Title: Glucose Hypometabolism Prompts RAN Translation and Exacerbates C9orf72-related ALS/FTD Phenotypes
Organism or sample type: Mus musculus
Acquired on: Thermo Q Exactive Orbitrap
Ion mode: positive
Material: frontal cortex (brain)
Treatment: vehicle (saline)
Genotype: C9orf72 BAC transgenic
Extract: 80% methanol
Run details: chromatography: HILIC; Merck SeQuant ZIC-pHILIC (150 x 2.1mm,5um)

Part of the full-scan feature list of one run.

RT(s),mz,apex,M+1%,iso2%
488,311.178,2.4e4,-,-
488,214.038,2.4e4,-,-
488,464.068,2.3e4,-,-
490,299.117,3.4e5,8,-
490,117.067,2.4e5,-,-
490,217.154,1.5e5,-,-
490,342.150,1.4e5,-,-
490,160.034,1.3e5,-,-
490,204.994,9.8e4,-,-
490,245.160,8.4e4,-,-
490,188.054,6.6e4,-,-
490,589.170,6.0e4,-,-
490,285.094,5.0e4,-,-
490,153.040,4.2e4,-,-
490,393.296,3.6e4,-,-
490,137.107,3.5e4,-,-
490,315.091,3.5e4,-,-
490,145.133,3.1e4,-,-
490,261.069,2.8e4,-,-
490,217.104,2.7e4,-,-
490,318.022,2.6e4,-,-
490,223.052,2.5e4,-,-
490,567.188,2.4e4,-,-
490,199.000,2.4e4,-,-
490,276.065,2.1e4,-,-
490,164.066,2.1e4,-,-
491,88.075,2.5e5,-,-
491,328.061,1.2e5,-,-
491,205.118,7.6e4,-,-
491,334.159,4.2e4,-,-
491,240.108,3.9e4,-,-
492,158.092,1.0e5,-,-
492,164.091,8.1e4,-,-
492,242.149,5.7e4,-,-
492,239.087,5.4e4,-,-
492,226.090,4.8e4,-,-
492,277.046,4.7e4,-,-
492,135.055,3.9e4,-,-
492,240.065,3.1e4,-,-
492,176.139,2.9e4,-,-
